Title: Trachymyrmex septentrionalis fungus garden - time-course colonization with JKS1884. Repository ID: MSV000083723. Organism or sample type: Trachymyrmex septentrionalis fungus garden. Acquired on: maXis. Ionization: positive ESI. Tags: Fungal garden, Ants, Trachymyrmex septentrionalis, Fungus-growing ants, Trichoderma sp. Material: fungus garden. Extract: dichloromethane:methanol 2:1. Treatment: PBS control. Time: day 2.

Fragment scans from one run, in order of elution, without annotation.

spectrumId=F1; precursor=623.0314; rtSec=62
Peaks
125.9960: 4
289.9434: 7
290.9259: 4
291.9382: 4
331.9532: 11
333.9483: 4
351.9605: 8
353.9552: 5
373.9639: 4
393.9686: 23
395.9657: 4
413.9771: 14
415.9724: 14
455.9862: 18
457.9825: 6
475.9918: 21
477.9897: 37
478.9889: 5
540.0057: 98
541.0079: 11
558.0161: 30
623.0314: 100

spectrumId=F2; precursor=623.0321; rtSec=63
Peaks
289.9427: 5
290.9251: 4
331.9521: 12
351.9590: 9
353.9535: 4
373.9642: 4
393.9691: 22
413.9763: 15
415.9723: 13
455.9855: 19
457.9827: 6
475.9927: 22
477.9881: 36
478.9874: 4
540.0055: 100
541.0071: 11
558.0161: 34
559.0200: 4
623.0317: 96

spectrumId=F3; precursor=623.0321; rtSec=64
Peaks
289.9437: 5
331.9530: 9
351.9589: 6
353.9556: 4
373.9635: 4
393.9707: 19
413.9755: 10
415.9716: 10
455.9857: 17
457.9815: 5
475.9927: 18
477.9885: 33
478.9899: 4
540.0046: 92
541.0086: 11
558.0167: 29
623.0320: 100

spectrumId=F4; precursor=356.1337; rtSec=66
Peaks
103.0479: 7
116.0751: 10
117.0610: 14
130.0704: 13
131.0388: 10
131.1245: 8
132.0842: 100
133.0504: 45
133.0880: 22
133.1082: 6
142.0579: 6
150.0913: 14
165.0990: 6
166.0592: 6
178.0868: 39
196.1440: 13
197.1298: 28
213.1373: 6
214.1526: 8
215.1358: 7
227.1099: 7
231.1216: 6
278.0405: 6
292.1197: 7
295.0024: 7
310.1344: 8
323.0967: 8
337.1114: 6

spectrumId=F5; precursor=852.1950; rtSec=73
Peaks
116.0739: 21
229.1563: 68
230.1148: 4
230.1572: 10
231.1720: 100
232.1756: 25
233.1458: 5
540.0016: 7
622.0292: 82
623.0271: 9
624.0483: 4

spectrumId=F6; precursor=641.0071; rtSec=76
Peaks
115.0854: 11
223.1182: 10
229.1532: 10
235.1181: 10
270.0965: 11
308.1690: 12
310.9901: 10
311.1372: 10
311.9476: 10
326.2115: 12
329.0226: 16
338.0803: 12
341.1543: 18
343.1720: 11
355.1270: 22
357.1102: 11
385.1205: 15
426.1878: 11
478.2637: 10
515.1534: 11
586.2491: 11
601.9686: 12
602.0250: 100
603.0190: 17
604.0290: 10
615.1205: 10
622.0214: 11
641.0157: 15

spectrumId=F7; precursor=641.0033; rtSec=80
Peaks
120.0858: 9
174.1349: 9
262.1243: 16
270.9668: 7
295.1608: 10
310.1599: 7
311.1936: 9
322.1372: 7
323.1017: 9
330.1209: 10
334.0655: 9
339.1298: 11
341.0542: 7
341.1358: 7
346.0668: 7
353.1187: 10
355.1016: 7
360.1039: 7
367.2029: 15
392.1861: 9
431.1889: 8
445.2032: 9
518.0090: 10
575.9637: 9
577.0756: 7
582.0023: 8
602.0234: 100
603.0314: 19

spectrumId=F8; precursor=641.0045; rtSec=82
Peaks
161.0281: 13
201.1257: 14
230.0487: 13
241.1134: 15
257.1402: 16
263.1410: 13
268.0945: 18
290.0722: 13
301.2008: 13
308.0680: 15
314.0273: 13
328.1313: 14
331.1165: 14
339.1277: 14
339.2174: 14
342.1628: 17
379.1288: 13
390.1094: 13
399.1670: 21
409.0846: 16
457.0675: 14
496.0060: 14
513.1465: 17
543.1359: 13
572.1619: 13
602.0222: 100
603.0366: 25
622.0261: 20

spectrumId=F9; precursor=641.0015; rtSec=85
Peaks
200.1431: 9
227.1697: 8
238.0641: 10
241.1550: 10
304.1540: 9
309.1623: 9
326.1667: 8
327.1342: 16
351.1022: 9
351.1336: 14
355.0920: 16
361.0841: 9
365.1812: 9
370.0397: 10
373.9665: 11
385.1091: 12
408.0036: 9
408.1299: 8
466.0828: 8
506.5447: 11
539.9877: 11
602.0203: 100
603.0270: 22
639.2612: 10
640.9962: 12

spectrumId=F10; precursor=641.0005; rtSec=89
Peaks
164.0443: 10
172.1150: 15
199.0899: 11
227.1725: 12
263.0588: 11
275.0714: 13
280.1491: 13
289.1334: 12
295.1706: 13
308.1628: 10
324.0834: 12
339.0084: 11
339.0626: 12
339.1367: 14
341.1454: 12
351.1749: 10
353.1150: 14
363.1255: 10
388.1324: 10
390.3157: 10
411.1938: 13
441.1763: 12
446.1970: 10
492.5107: 11
540.0135: 11
541.9839: 11
602.0261: 100
613.5621: 10

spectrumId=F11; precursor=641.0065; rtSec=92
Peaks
116.0751: 12
150.0955: 11
169.0498: 16
213.1249: 15
225.1553: 12
240.0939: 13
257.1380: 11
265.1055: 12
285.0384: 13
295.1524: 11
296.1567: 13
309.1791: 12
322.1525: 13
338.9550: 11
354.1291: 16
356.1696: 11
373.1341: 11
373.1738: 14
373.9925: 15
381.1254: 14
431.1317: 13
602.0198: 100
603.0273: 26
622.0561: 14
625.2399: 12

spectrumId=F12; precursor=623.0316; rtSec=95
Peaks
269.9374: 4
287.9479: 4
289.9434: 7
290.9275: 4
331.9537: 13
351.9605: 10
353.9554: 5
393.9701: 24
395.9652: 5
413.9757: 16
415.9715: 16
455.9868: 20
457.9836: 6
475.9929: 22
477.9887: 40
478.9859: 5
540.0052: 100
541.0078: 13
558.0160: 33
623.0315: 89

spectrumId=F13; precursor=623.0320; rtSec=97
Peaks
287.9497: 4
289.9436: 7
331.9531: 12
351.9600: 9
373.9631: 4
393.9701: 21
413.9758: 15
415.9726: 14
455.9858: 19
457.9847: 5
475.9924: 22
477.9883: 37
540.0054: 100
541.0084: 11
558.0169: 32
623.0303: 91

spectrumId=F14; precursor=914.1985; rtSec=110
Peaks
136.0768: 12
137.0823: 5
291.1189: 6
291.1602: 7
293.1016: 15
293.1711: 100
294.1018: 5
294.1761: 22
295.0758: 8
295.1660: 21
296.1031: 5
622.0277: 5
644.0084: 14
645.0079: 5
645.0330: 6

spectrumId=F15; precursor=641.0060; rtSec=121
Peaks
116.0759: 11
229.1271: 6
244.1374: 6
285.1775: 7
294.1718: 6
311.1797: 8
313.1567: 7
325.1548: 6
344.1047: 7
346.0094: 6
362.1601: 6
363.1844: 7
365.2814: 6
369.1737: 6
386.1608: 7
423.1370: 7
445.5195: 6
446.1315: 6
456.1245: 7
489.1566: 6
518.0065: 7
542.0229: 7
565.0948: 6
582.0211: 7
582.0459: 9
602.0234: 100
603.0260: 15
641.0118: 8

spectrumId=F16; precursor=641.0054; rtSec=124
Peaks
175.0338: 17
207.1397: 17
213.1225: 27
228.0233: 18
246.0763: 16
253.0487: 18
263.0685: 20
295.1680: 23
309.1747: 17
326.1588: 27
330.1359: 15
337.1549: 15
337.9928: 16
339.0390: 20
353.1295: 15
369.1393: 20
413.1588: 16
424.1893: 15
495.1853: 19
497.9961: 19
520.0175: 15
578.2668: 18
601.9164: 15
602.0171: 100
603.0311: 34
638.2977: 20

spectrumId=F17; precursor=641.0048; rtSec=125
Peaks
245.0932: 9
260.1002: 12
271.0949: 12
295.1600: 11
312.1633: 11
337.2004: 10
339.1375: 30
354.1620: 11
362.0905: 12
369.1912: 10
371.1725: 11
376.1240: 10
383.1719: 12
411.1693: 15
439.1763: 9
456.1751: 11
477.9805: 12
539.9970: 11
602.0220: 100
602.9813: 11
603.0438: 17
641.0012: 20

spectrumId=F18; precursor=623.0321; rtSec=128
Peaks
289.9439: 7
329.9575: 4
331.9531: 11
351.9599: 9
353.9552: 5
393.9697: 22
395.9680: 4
413.9750: 15
415.9710: 14
455.9864: 20
457.9836: 6
475.9933: 24
477.9884: 37
478.9877: 4
540.0056: 100
541.0078: 11
558.0168: 32
623.0318: 93

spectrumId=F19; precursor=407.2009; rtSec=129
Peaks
115.0447: 13
120.0824: 12
129.1066: 6
130.0904: 35
133.0526: 93
143.1236: 7
144.1043: 13
151.0524: 8
155.1178: 6
161.0466: 11
182.0855: 11
184.0641: 8
189.1082: 7
201.1261: 11
202.1054: 8
230.1012: 10
244.1211: 45
248.1150: 32
250.0859: 11
257.0500: 8
262.1272: 100
263.1317: 15
278.1229: 7
279.0957: 7
300.1591: 8
361.2015: 8
392.1414: 9
405.1791: 10

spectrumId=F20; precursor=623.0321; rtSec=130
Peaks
269.9364: 4
287.9474: 5
289.9429: 8
290.9276: 4
329.9572: 4
331.9537: 13
333.9489: 5
351.9590: 10
353.9542: 4
373.9631: 5
393.9693: 23
413.9754: 15
415.9720: 15
455.9860: 23
457.9824: 8
475.9929: 24
477.9884: 41
478.9865: 6
540.0054: 100
541.0089: 12
558.0161: 38
623.0318: 99

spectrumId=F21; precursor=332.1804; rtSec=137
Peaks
96.0462: 13
98.0673: 7
98.0995: 9
103.0575: 5
116.0758: 15
120.0862: 13
121.0906: 11
124.0444: 5
128.0731: 30
130.0559: 8
142.0532: 6
144.1048: 52
145.1123: 9
152.1085: 5
155.0843: 12
156.0682: 100
173.1306: 5
181.1363: 14
185.1613: 6
187.1459: 8
209.1295: 42
210.1319: 7
237.1226: 5
255.1384: 13
268.1718: 6
297.1389: 5
314.1704: 30
315.1480: 6

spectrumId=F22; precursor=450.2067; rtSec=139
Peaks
98.0666: 8
98.1051: 9
99.0657: 8
116.0754: 8
129.0706: 6
133.0535: 68
142.0519: 12
144.1053: 54
181.1364: 22
190.0720: 21
196.0612: 9
197.1321: 6
198.1147: 21
208.0810: 8
208.1490: 7
209.1299: 100
210.1310: 13
227.1343: 10
237.1225: 19
255.1339: 50
256.0815: 60
257.0880: 8
287.1094: 7
300.1577: 36
301.1601: 13
369.1671: 7
415.1752: 25
432.1886: 12

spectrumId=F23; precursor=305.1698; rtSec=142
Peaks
98.1043: 8
128.0741: 6
130.0679: 10
132.0840: 8
133.1102: 8
134.1127: 5
136.0423: 11
139.0937: 5
143.1089: 6
144.0818: 23
144.1046: 100
145.0905: 9
145.1106: 25
146.0584: 7
146.0839: 34
146.1154: 8
147.1157: 8
148.0183: 6
156.0694: 8
159.0947: 25
160.0939: 12
188.0725: 20
213.0748: 5
221.1051: 6
243.1380: 5
245.1483: 6
271.1248: 5
287.1432: 8

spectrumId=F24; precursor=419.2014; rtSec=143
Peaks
98.1079: 4
109.0455: 4
115.0403: 4
128.0750: 18
133.0533: 81
134.0548: 5
144.1039: 13
168.0844: 5
169.1003: 5
182.0935: 5
185.0726: 4
201.1221: 5
240.1207: 6
256.0687: 5
258.0851: 4
258.1312: 34
259.0887: 5
276.1433: 100
277.1445: 12

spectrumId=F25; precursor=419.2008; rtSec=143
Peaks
98.1040: 9
99.1017: 5
107.0565: 5
110.0766: 6
116.0774: 7
120.0844: 7
128.0734: 11
133.0541: 100
134.0591: 7
144.1047: 37
145.1125: 10
155.0810: 8
157.0645: 5
157.0933: 5
158.1192: 6
171.1240: 5
218.0811: 6
219.1160: 5
220.1117: 5
230.1377: 6
256.0688: 5
258.1354: 37
259.1350: 10
276.1432: 100
277.1529: 20
293.1935: 7
302.0535: 5
361.1028: 5

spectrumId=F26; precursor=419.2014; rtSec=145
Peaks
98.1026: 10
116.0751: 8
120.0840: 4
128.0710: 11
133.0526: 76
144.1069: 24
159.0950: 6
161.0536: 5
175.1113: 5
258.1340: 38
259.1342: 4
276.1433: 100
277.1457: 20
360.1802: 4

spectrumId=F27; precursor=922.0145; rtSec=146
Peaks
117.0603: 3
124.0917: 4
170.0968: 3
199.0754: 3
231.0635: 4
247.1274: 3
253.1785: 3
301.0743: 37
302.0750: 6
303.1333: 5
304.1515: 4
308.1640: 3
334.1327: 3
358.1631: 4
383.1547: 3
396.1906: 4
476.2599: 4
520.5724: 3
533.1628: 3
535.1997: 4
559.1782: 3
610.1246: 4
639.2488: 4
644.0042: 4
661.1799: 4
735.0585: 3
801.2059: 4
922.0206: 100

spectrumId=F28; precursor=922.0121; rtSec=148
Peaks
139.0862: 3
147.0767: 3
190.0861: 5
195.0347: 3
263.1444: 7
269.1371: 3
287.1485: 7
296.1061: 4
299.1295: 5
301.0722: 29
302.0783: 4
306.1511: 3
310.1745: 5
319.0788: 5
391.1967: 4
397.1561: 3
433.0647: 4
461.1551: 3
469.1541: 3
531.2188: 3
542.1655: 4
565.2212: 4
583.1135: 4
603.2148: 3
706.1500: 3
790.0169: 4
791.9564: 3
922.0119: 100

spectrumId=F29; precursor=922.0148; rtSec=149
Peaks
116.0764: 4
122.0280: 2
161.0511: 3
181.0896: 3
182.0862: 4
200.1032: 2
213.1243: 3
215.0925: 3
231.1830: 2
269.1594: 3
283.0968: 2
299.1479: 3
301.0714: 34
302.0670: 5
302.1081: 4
303.1057: 4
338.1674: 2
370.1259: 3
415.1285: 3
473.2019: 2
501.1589: 2
513.2075: 3
562.1428: 2
622.0240: 4
635.2202: 2
636.2885: 2
740.3350: 3
922.0148: 100

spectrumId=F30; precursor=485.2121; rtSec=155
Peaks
115.0891: 9
124.0431: 10
132.0824: 25
133.0530: 100
136.0822: 15
142.0593: 10
152.0573: 11
156.1022: 9
158.1208: 18
166.0842: 8
171.1192: 9
175.0845: 10
178.0924: 23
179.0868: 9
186.0942: 15
194.0812: 12
195.0886: 9
213.0760: 15
213.1263: 26
222.0854: 11
225.1662: 12
240.1261: 10
243.1083: 15
258.1323: 28
276.1456: 79
277.1458: 15
293.1729: 32
334.1394: 9

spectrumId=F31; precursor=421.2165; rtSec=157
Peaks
98.1039: 4
120.0847: 12
133.0521: 100
134.0577: 5
136.0813: 8
138.0591: 4
144.1019: 12
173.1322: 6
187.1136: 5
209.1352: 4
243.1727: 8
247.1020: 5
258.1341: 20
262.1299: 6
276.1450: 62
277.1461: 12
421.2115: 7

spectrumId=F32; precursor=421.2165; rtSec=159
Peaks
98.1021: 14
133.0534: 100
134.0550: 5
136.0793: 5
144.1050: 20
145.1104: 4
149.0761: 4
190.0764: 4
209.1282: 5
230.1422: 5
243.1637: 5
244.1182: 5
258.1355: 22
262.1286: 17
276.1455: 84
277.1489: 13
419.1609: 6

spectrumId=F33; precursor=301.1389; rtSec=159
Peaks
95.0553: 8
98.1031: 24
99.0498: 9
114.0589: 13
123.1205: 7
130.0684: 9
132.0841: 16
133.0648: 7
143.0833: 11
144.1039: 100
145.1066: 23
146.0603: 7
146.1127: 10
158.1258: 8
159.0929: 44
159.1215: 10
161.0964: 9
171.1192: 8
177.0971: 9
181.0678: 8
181.1343: 9
185.1386: 11
195.1176: 7
203.1058: 9
209.1309: 14
219.1039: 7
235.0773: 7
244.0800: 10

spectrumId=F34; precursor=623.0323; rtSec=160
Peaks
289.9443: 6
329.9562: 4
331.9532: 10
333.9481: 4
351.9600: 9
353.9539: 4
393.9698: 21
395.9652: 4
413.9755: 14
415.9711: 15
455.9872: 21
457.9813: 6
475.9942: 22
477.9888: 42
478.9886: 5
540.0055: 100
541.0096: 13
558.0159: 37
623.0324: 100

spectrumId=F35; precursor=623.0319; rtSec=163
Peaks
289.9442: 6
290.9265: 4
331.9525: 12
351.9604: 9
353.9553: 4
393.9689: 22
413.9765: 14
415.9707: 15
455.9849: 19
457.9810: 6
475.9935: 21
477.9886: 38
478.9869: 5
540.0056: 100
541.0088: 12
558.0154: 31
623.0322: 96

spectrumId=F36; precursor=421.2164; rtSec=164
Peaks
98.1014: 11
133.0525: 100
134.0565: 8
136.0808: 4
144.1048: 45
145.1071: 4
220.0995: 5
230.1469: 4
243.1685: 6
244.1179: 25
258.1328: 17
262.1294: 84
263.1291: 9
276.1426: 25
401.1548: 6
419.1601: 4

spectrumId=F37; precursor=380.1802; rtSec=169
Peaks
116.0730: 14
120.0844: 78
127.0916: 13
142.0871: 26
142.1234: 16
152.0735: 15
166.0868: 12
169.0529: 13
169.0994: 24
175.1118: 19
177.0993: 13
180.1022: 23
185.0983: 21
186.1244: 14
187.1095: 100
188.1130: 18
192.0690: 21
215.1029: 12
217.0930: 17
218.0452: 32
220.0961: 18
236.0583: 27
239.1071: 11
243.1776: 12
251.1394: 14
319.1437: 11
363.1402: 12
378.1852: 12

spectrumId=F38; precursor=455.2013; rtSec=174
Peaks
116.0752: 8
117.1059: 8
130.0860: 6
133.0531: 60
134.0561: 5
144.1064: 16
178.0872: 7
184.0747: 4
211.1053: 6
228.1357: 16
243.1374: 5
244.1185: 30
262.1286: 100
263.1298: 8

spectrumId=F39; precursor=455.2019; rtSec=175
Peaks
129.1045: 9
130.0896: 30
131.1206: 10
133.0534: 35
136.0760: 20
144.1059: 28
145.1073: 17
178.0888: 46
184.0747: 24
194.0844: 13
201.1256: 15
208.0938: 8
215.1403: 44
216.1245: 21
225.1237: 10
226.1089: 8
228.1353: 34
229.1180: 14
229.1536: 11
239.0832: 29
242.1538: 10
243.1345: 31
244.1203: 59
245.1228: 10
253.0767: 8
262.1277: 100
263.1309: 14
264.1312: 11

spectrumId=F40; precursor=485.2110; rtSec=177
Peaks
110.0768: 5
116.0727: 8
119.0559: 7
121.0677: 7
130.0944: 7
133.0522: 100
134.0539: 8
135.0558: 6
136.0790: 30
148.0785: 71
149.0844: 7
159.1176: 6
161.0492: 9
194.0820: 25
195.0452: 6
195.0859: 5
197.1326: 7
213.1268: 14
215.1381: 9
258.1444: 6
280.1196: 7
307.1633: 13
308.1081: 21
309.1232: 8
326.1220: 89
327.1247: 9
328.1289: 5
485.2072: 14

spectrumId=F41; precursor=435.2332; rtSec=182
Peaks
120.0835: 4
133.0529: 93
134.0562: 6
144.1043: 16
161.0447: 4
191.1218: 5
234.1129: 5
257.1866: 6
258.1333: 20
276.1437: 100
277.1473: 11

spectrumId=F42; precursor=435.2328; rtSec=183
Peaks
98.1021: 6
133.0529: 100
134.0568: 4
144.1049: 17
257.1845: 5
258.1340: 18
276.1433: 88
277.1477: 12

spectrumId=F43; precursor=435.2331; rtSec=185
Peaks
98.1033: 6
115.0438: 4
120.0846: 7
132.0689: 21
133.0525: 84
142.0535: 4
144.1056: 11
161.0490: 5
227.1412: 8
234.1138: 11
245.1499: 12
258.1332: 22
276.1444: 100
277.1464: 10
278.1498: 4

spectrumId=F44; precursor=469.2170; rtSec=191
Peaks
98.1013: 8
116.0739: 5
133.0532: 100
144.1035: 7
152.1129: 4
169.1337: 5
196.1438: 8
197.1313: 19
214.1551: 34
215.1430: 4
216.1241: 5
224.1407: 10
225.1281: 5
229.1565: 7
235.1071: 6
240.1220: 6
242.1510: 16
243.1362: 4
258.1348: 20
259.1334: 4
276.1441: 93
277.1469: 8
355.2295: 7

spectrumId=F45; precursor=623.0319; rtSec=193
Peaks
269.9395: 5
287.9487: 5
289.9449: 7
291.9393: 4
331.9529: 13
351.9604: 8
353.9542: 4
393.9707: 24
395.9652: 5
413.9755: 16
415.9715: 17
455.9864: 20
457.9828: 7
475.9928: 25
477.9885: 40
478.9881: 5
540.0056: 99
541.0078: 12
558.0168: 36
559.0182: 5
623.0311: 100

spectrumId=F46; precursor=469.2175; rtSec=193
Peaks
98.1034: 10
115.0449: 4
116.0743: 9
133.0524: 57
144.1047: 28
145.1099: 4
161.0473: 6
189.1047: 5
196.1452: 4
197.1304: 8
199.1770: 4
214.1541: 12
215.1433: 4
229.1557: 7
230.1413: 9
235.1042: 4
242.1510: 25
258.1335: 39
259.1364: 6
276.1436: 100
277.1471: 13
467.2293: 4
469.2143: 6

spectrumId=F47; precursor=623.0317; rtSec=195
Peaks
269.9378: 4
289.9432: 7
291.9394: 4
329.9593: 4
331.9531: 11
351.9593: 10
393.9698: 20
395.9647: 4
413.9774: 15
415.9718: 14
455.9868: 21
457.9821: 6
475.9928: 22
477.9893: 39
478.9894: 5
540.0058: 100
541.0079: 11
558.0158: 31
623.0323: 97

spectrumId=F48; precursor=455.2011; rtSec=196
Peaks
120.0834: 6
132.0837: 51
133.0871: 4
178.0888: 100
179.0909: 16
201.1225: 7
278.1019: 12
291.1661: 7
296.1118: 72
297.1176: 19
453.2463: 6

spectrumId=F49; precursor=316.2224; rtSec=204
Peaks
120.0878: 9
131.0893: 8
135.1218: 12
137.1001: 13
141.0898: 8
143.1208: 33
146.1215: 21
157.0985: 8
159.1192: 18
185.0713: 8
187.1151: 24
187.1572: 9
189.1281: 9
191.1069: 21
193.1217: 8
194.1116: 11
198.1304: 9
199.1338: 9
205.1228: 21
209.1424: 10
215.1113: 45
229.1257: 8
233.1175: 13
235.1460: 12
281.1567: 9
300.1564: 11
300.1934: 100
301.1992: 19

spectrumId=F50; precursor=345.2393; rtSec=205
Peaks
114.1321: 100
120.0841: 19
158.1012: 5
159.1181: 4
171.1535: 7
173.1309: 9
175.1201: 19
185.1047: 9
233.1646: 21
234.1659: 7
261.1599: 9
271.1778: 8
288.2067: 10
329.1371: 6

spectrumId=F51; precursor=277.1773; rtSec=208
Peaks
120.0853: 15
131.0888: 17
136.0643: 9
139.0745: 15
141.0721: 11
144.0913: 11
145.1044: 17
147.1260: 10
148.0869: 13
149.0306: 18
155.0907: 11
159.0809: 16
159.1169: 34
161.0603: 9
161.1355: 14
164.1210: 14
166.0515: 23
167.0724: 26
171.1183: 10
173.1047: 22
178.0513: 35
185.1290: 15
187.1506: 10
205.1224: 10
213.1235: 9
215.1441: 13
234.1108: 62
277.1761: 100
